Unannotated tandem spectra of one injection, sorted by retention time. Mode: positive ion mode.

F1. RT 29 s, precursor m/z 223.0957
71.0491/17
111.0438/18
141.0543/24
149.0230/23
159.9688/17
163.0386/26
181.0855/49
183.1012/29
205.0853/38
223.0942/100

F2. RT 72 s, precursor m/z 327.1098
56.9650/36
183.0322/15
201.0430/100
219.0535/41
224.0589/5
257.0463/5
264.1327/9
285.0421/8
287.0158/4
309.1000/9

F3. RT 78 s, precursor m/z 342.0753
55.9346/100
72.9369/54
81.0698/30
90.9475/73
108.9580/28
139.9916/55
155.9863/34
158.0022/60
199.0050/52
217.0153/67

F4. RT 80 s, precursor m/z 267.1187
81.0697/5
136.0615/5
149.0572/7
175.0699/8
205.0805/100
206.0835/5
227.0586/8
237.1066/23
245.0693/10
267.1192/72

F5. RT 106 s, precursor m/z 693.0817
69.9669/9
69.9710/3
357.0370/100
358.0397/17
359.0342/78
360.0358/4

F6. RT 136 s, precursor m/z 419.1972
161.0542/5
193.0803/4
205.0805/41
237.1064/13
249.1065/100
250.1092/6
298.2012/2
344.0166/2
419.1982/13

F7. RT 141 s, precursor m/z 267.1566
79.0540/5
81.0697/6
93.0698/7
95.0854/8
105.0698/6
121.0645/5
136.0616/10
149.0707/6
154.0472/6
267.1558/100

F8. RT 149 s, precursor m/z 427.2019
151.0726/5
153.0888/3
183.0983/3
195.0983/4
263.1368/4
265.1520/39
266.1554/4
281.1059/4
307.1621/18
427.2001/100

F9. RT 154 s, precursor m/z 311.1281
150.0647/10
161.0934/5
163.0725/100
164.0759/5
218.1271/6
230.1270/4
247.1299/7
248.1377/27
249.1065/31
311.1297/14

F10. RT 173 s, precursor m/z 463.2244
205.0805/20
237.1066/13
249.1065/100
250.1098/5
463.2250/24

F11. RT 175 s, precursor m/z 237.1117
93.0697/37
119.0853/39
121.0645/100
131.0853/49
145.1009/50
173.0957/73
191.1062/72
201.0906/76
219.1011/86
237.1095/70

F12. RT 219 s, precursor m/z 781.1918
130.0649/4
193.0042/2
225.0298/4
290.0894/3
307.0919/3
308.0997/12
310.0614/19
358.0650/3
402.0906/100
403.0935/12

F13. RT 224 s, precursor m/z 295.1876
79.0542/2
81.0698/3
93.0698/3
95.0854/2
105.0698/2
107.0854/2
109.1011/2
164.1065/2
267.1698/2
295.1879/100

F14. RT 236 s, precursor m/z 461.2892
85.0647/52
93.0698/26
95.0490/28
113.0595/49
283.1690/32
301.1792/55
313.2156/62
425.2682/34
443.2787/100
461.2928/84

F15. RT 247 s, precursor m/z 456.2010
107.0853/20
121.0646/33
216.0651/25
234.0756/40
235.0826/21
236.0911/35
246.0755/100
260.0913/25
438.1895/45
456.1971/77

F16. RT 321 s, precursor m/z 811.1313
86.0598/3
170.0596/9
181.0604/11
199.0709/100
200.0744/5
269.1070/2
287.1172/21
288.1203/3
549.1254/15
550.1285/3

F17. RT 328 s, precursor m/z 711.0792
197.0554/47
231.0913/32
232.0989/100
233.1044/16
270.1027/8
326.0916/10
369.1334/10
411.1442/36
412.1473/6
428.1465/5

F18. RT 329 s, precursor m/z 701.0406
155.0448/100
232.0990/39
233.1068/87
242.0918/10
252.0762/13
254.0917/11
270.0868/59
366.0026/22
369.1335/54
619.0873/13

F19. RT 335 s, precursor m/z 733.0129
155.0447/100
214.0970/9
232.0989/30
233.1066/81
242.0918/14
252.0761/15
254.0918/11
270.0866/85
366.0024/31
369.1333/41

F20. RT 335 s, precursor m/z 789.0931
181.0603/11
199.0709/100
232.0989/14
233.1066/16
286.1180/9
296.1021/30
298.1178/12
314.1127/38
410.0286/11
413.1596/12

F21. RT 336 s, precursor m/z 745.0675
155.0447/24
181.0603/13
199.0708/100
232.0988/19
233.1065/37
252.0760/21
270.0866/54
296.1021/11
366.0023/22
413.1594/11

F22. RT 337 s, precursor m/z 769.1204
199.0709/5
245.1066/100
246.1100/11
425.1594/5
443.1696/2
507.1140/18
508.1170/4

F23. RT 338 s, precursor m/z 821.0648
199.0709/100
221.0527/66
232.0989/27
233.1064/23
286.1180/14
296.1021/44
298.1178/17
314.1126/62
410.0283/22
413.1592/16

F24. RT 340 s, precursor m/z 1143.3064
199.0709/100
232.0989/14
233.1066/12
268.1075/11
296.1021/50
298.1178/18
314.1127/33
413.1596/26
431.1699/11
675.1656/22

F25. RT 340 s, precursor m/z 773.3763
83.0490/8
101.0596/4
175.0151/27
231.0775/7
245.1068/6
275.0674/10
331.1296/100
332.1331/10
387.1920/57
388.1957/6

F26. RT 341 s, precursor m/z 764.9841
155.0448/100
232.0990/21
233.1067/64
252.0761/11
254.0919/14
270.0866/16
369.1334/81
370.1367/13
505.1607/11
619.0864/35

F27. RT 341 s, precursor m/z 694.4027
199.0710/12
268.1074/9
296.1024/21
297.1054/15
298.1179/11
308.2189/100
309.2222/9
314.1127/11
409.1740/85
410.1774/10

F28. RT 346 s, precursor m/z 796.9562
155.0447/82
232.0989/14
233.1067/41
252.0762/13
254.0918/8
326.0915/7
369.1334/100
370.1366/16
523.1714/12
651.0589/23

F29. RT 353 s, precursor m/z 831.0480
199.0711/4
245.1068/100
246.1101/11
296.1021/4
328.1066/4
441.1544/12
507.1144/8
539.0860/2
569.0421/11
570.0457/3

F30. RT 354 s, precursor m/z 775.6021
155.0446/11
197.0552/9
232.0988/8
233.1065/15
270.0865/8
312.0967/3
366.0024/4
369.1333/4
411.1424/2
775.6020/100

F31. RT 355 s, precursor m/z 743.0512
155.0448/58
197.0554/59
232.0990/39
233.1068/100
250.9609/11
270.0867/42
366.0026/22
369.1335/32
411.1441/10
483.0601/10

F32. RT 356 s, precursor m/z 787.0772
181.0603/13
197.0554/21
199.0709/100
232.0990/26
233.1066/30
294.0866/15
296.1022/14
298.1182/11
312.0970/23
408.0129/12

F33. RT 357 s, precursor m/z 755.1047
181.0604/10
197.0554/28
199.0709/100
232.0989/34
233.1065/28
296.1022/29
312.0970/14
314.1128/21
413.1596/21
431.1701/12

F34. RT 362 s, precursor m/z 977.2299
181.0603/12
199.0709/100
200.0743/4
231.0911/4
296.1021/4
314.1127/11
452.2082/23
453.2149/17
633.2682/4
715.2226/8

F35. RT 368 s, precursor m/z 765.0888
245.1066/100
246.1099/11
441.1542/3
505.0985/12
506.1012/2

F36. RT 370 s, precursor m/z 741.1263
183.0760/100
199.0709/37
232.0989/27
233.1060/11
280.1075/11
282.1231/12
296.1022/11
298.1179/16
397.1647/15
659.1724/10

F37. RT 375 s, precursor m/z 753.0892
155.0447/6
197.0554/100
232.0990/63
233.1065/45
284.1024/8
312.0971/27
326.0915/6
411.1441/40
412.1474/6
429.1540/8

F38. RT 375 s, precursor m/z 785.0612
155.0447/6
197.0553/100
198.0589/6
232.0990/53
233.1065/62
234.1100/7
284.1024/7
312.0970/22
408.0129/14
411.1440/24

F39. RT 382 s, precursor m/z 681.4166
185.0379/7
201.0328/23
312.1902/5
411.2332/19
412.2395/5
607.3795/6
610.2623/7
619.4158/83
620.4192/16
681.4158/100

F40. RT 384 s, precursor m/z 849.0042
197.0553/100
232.0989/49
233.1066/54
294.0864/8
296.1020/15
312.0970/19
408.0128/9
410.1362/7
411.1440/40
703.1067/11

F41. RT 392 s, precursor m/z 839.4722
169.0467/9
185.0417/11
199.0574/7
227.0521/6
243.0471/33
245.0627/6
270.1069/10
493.2761/12
619.4163/7
839.4724/100

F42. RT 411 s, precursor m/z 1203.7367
199.1435/16
227.1383/17
241.1176/30
312.1907/47
354.2011/44
439.2535/100
538.3221/40
623.3735/61
708.4257/52
793.4783/38

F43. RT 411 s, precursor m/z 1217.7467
227.1383/40
255.1331/51
326.2063/71
354.2011/46
368.2166/52
453.2692/100
467.2846/70
637.3892/56
722.4416/53
807.4937/38

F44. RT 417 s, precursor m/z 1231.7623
227.1384/37
255.1332/64
326.2063/66
368.2167/71
453.2695/62
467.2849/100
637.3894/33
651.4053/55
736.4575/56
821.5101/57

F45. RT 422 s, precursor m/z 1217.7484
241.1174/60
312.1906/42
326.2061/49
354.2009/78
439.2533/63
453.2690/100
623.3732/36
637.3888/49
722.4411/46
807.4934/55

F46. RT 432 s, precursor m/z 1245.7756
199.1436/22
227.1383/25
255.1332/50
326.2064/62
368.2168/53
467.2848/100
566.3528/31
651.4051/53
736.4574/55
835.5255/42

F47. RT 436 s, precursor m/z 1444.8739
227.1383/32
255.1331/59
326.2062/55
368.2166/68
453.2693/49
467.2846/99
651.4049/51
736.4573/47
821.5096/100
822.5126/51

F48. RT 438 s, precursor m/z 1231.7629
227.1382/50
255.1330/84
312.1906/67
326.2061/58
368.2164/87
453.2690/100
467.2845/88
637.3889/57
722.4412/50
821.5093/64

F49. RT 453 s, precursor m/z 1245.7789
199.1435/25
227.1383/28
255.1331/60
326.2062/63
368.2166/58
467.2847/100
566.3525/30
651.4050/48
736.4573/49
835.5255/39

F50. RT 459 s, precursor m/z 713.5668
69.9574/1
81.0698/1
86.0962/2
124.9997/1
184.0730/24
306.2787/1
695.5544/1
713.5661/100

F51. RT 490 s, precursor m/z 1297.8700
184.1328/19
253.1540/35
271.1646/17
352.2219/56
370.2324/52
483.3164/68
568.3685/100
569.3721/14
681.4512/44
794.5348/23

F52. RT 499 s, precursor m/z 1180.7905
170.1170/24
241.1540/74
312.2272/20
340.2219/100
453.3058/76
454.3088/9
538.3586/98
539.3617/14
651.4416/38
764.5237/16

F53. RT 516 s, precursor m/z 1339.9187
184.1328/19
253.1540/35
271.1647/17
352.2220/56
370.2324/51
483.3163/71
568.3686/100
569.3716/14
681.4514/43
794.5349/23

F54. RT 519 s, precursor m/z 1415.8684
658.3876/3
760.4534/4
774.4699/3
862.5217/3
887.5539/3
1015.6141/2
1211.7350/3
1313.8042/10
1314.8077/4
1415.8676/100

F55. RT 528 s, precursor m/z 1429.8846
477.3030/2
658.3870/3
760.4532/5
788.4847/4
862.5217/3
901.5696/3
1225.7500/3
1327.8204/12
1328.8237/3
1429.8827/100

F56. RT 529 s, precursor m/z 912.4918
410.1404/24
412.1562/89
430.1667/29
484.2135/100
485.2190/22
501.2164/42
502.2238/67
525.2403/28
841.4412/58
912.4920/69

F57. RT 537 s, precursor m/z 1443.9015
576.3712/2
658.3871/3
760.4542/4
802.5010/3
862.5220/3
915.5858/3
1239.7675/3
1341.8365/11
1342.8389/3
1443.9004/100

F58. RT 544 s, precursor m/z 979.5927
306.2783/7
307.2817/2
347.0933/2
537.3022/33
538.3058/5
575.5017/2
699.3531/40
700.3564/8
817.5410/5
979.5927/100

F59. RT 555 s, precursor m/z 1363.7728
412.1561/21
430.1670/7
484.2133/26
502.2240/17
525.2402/12
697.3115/9
769.3832/11
841.4403/19
912.4916/18
1363.7654/100

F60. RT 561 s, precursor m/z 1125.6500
347.0938/6
365.1042/2
509.1465/5
521.3071/6
567.1877/5
683.3584/2
801.5453/2
845.4096/31
846.4130/7
1125.6519/100

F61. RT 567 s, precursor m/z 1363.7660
412.1558/24
430.1662/9
484.2134/29
502.2239/21
525.2401/15
697.3113/12
769.3833/13
841.4407/20
912.4914/18
1363.7657/100

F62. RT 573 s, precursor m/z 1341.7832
412.1561/36
430.1665/16
484.2133/45
501.2162/26
502.2238/31
525.2401/21
841.4409/41
894.4811/20
912.4918/100
913.4946/20

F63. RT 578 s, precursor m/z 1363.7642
412.1558/29
484.2132/36
502.2236/26
525.2399/19
697.3114/15
769.3837/16
841.4406/24
869.4719/11
912.4917/20
1363.7653/100

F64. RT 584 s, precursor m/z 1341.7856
412.1557/39
484.2130/47
501.2161/28
502.2236/29
525.2397/24
841.4402/44
869.4716/16
894.4803/22
912.4910/100
913.4946/18

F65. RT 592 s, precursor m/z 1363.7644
412.1558/24
484.2131/31
502.2239/24
525.2401/18
697.3115/14
769.3836/14
841.4406/24
869.4719/11
912.4912/19
1363.7650/100

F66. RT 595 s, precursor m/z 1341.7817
412.1560/34
484.2130/44
501.2163/27
502.2235/30
525.2399/22
841.4403/42
869.4727/17
894.4801/22
912.4914/100
913.4940/24

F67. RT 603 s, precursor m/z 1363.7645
412.1556/30
484.2130/35
502.2242/27
525.2407/18
697.3101/13
769.3844/16
841.4404/21
869.4693/11
912.4920/18
1363.7646/100

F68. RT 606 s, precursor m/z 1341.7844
412.1558/33
484.2133/40
501.2163/31
502.2236/29
525.2402/22
841.4407/46
869.4724/18
894.4813/25
912.4916/100
913.4943/24

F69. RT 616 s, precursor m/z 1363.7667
412.1557/19
484.2131/22
502.2237/16
525.2403/11
697.3109/7
769.3842/8
841.4406/15
869.4726/7
912.4911/18
1363.7650/100

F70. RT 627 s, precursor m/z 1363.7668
412.1558/22
484.2133/28
502.2232/20
525.2401/14
697.3100/10
769.3836/12
841.4409/17
869.4742/8
912.4915/18
1363.7650/100

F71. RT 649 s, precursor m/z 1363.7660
412.1561/39
430.1669/14
484.2131/47
502.2235/32
525.2404/25
697.3132/18
769.3845/18
841.4399/29
912.4910/21
1363.7648/100

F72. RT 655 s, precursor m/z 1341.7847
412.1561/27
430.1681/14
484.2133/34
501.2159/30
502.2230/19
841.4395/39
869.4720/15
894.4799/30
912.4915/100
913.4952/24

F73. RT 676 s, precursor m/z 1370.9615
383.1396/14
439.2022/46
495.2649/100
496.2682/35
551.3275/50
552.3306/20
607.3896/48
608.3926/23
663.4517/87
664.4551/45

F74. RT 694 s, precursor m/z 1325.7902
412.1558/87
484.2130/100
501.2165/65
502.2237/75
596.2523/48
609.2981/67
841.4388/49
896.4955/70
912.4918/89
913.4947/60

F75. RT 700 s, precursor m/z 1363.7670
412.1557/21
430.1666/11
484.2131/29
502.2234/25
525.2415/18
697.3112/11
769.3814/14
841.4400/24
912.4926/24
1363.7621/100

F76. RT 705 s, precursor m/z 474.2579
62.9818/2
128.1586/2
190.0833/6
214.0806/2
229.0680/15
273.0580/17
403.2066/3
404.2180/3
456.2447/4
474.2577/100

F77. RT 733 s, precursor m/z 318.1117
244.8592/20
254.0695/13
254.8438/23
272.0800/100
272.8542/57
277.8589/13
278.0466/14
290.0904/32
295.0957/40
295.8692/21

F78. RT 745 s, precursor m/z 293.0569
159.9691/6
201.0913/6
228.9215/9
229.0858/20
257.0803/100
258.0838/7
270.0414/14
275.0909/34
288.0522/15
293.0566/11

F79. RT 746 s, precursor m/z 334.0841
158.9735/9
225.0201/10
243.0308/7
252.0301/7
270.0417/62
288.0522/71
293.0575/100
294.0383/25
311.0681/26
334.0839/25

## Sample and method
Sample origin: Alternaria
MS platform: Q Exactive
Extract: ethyl acetate
Material: fungal culture extract
Time: 3 weeks
Method: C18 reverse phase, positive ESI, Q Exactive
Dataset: Chemical and Genetic Fungal Diversity
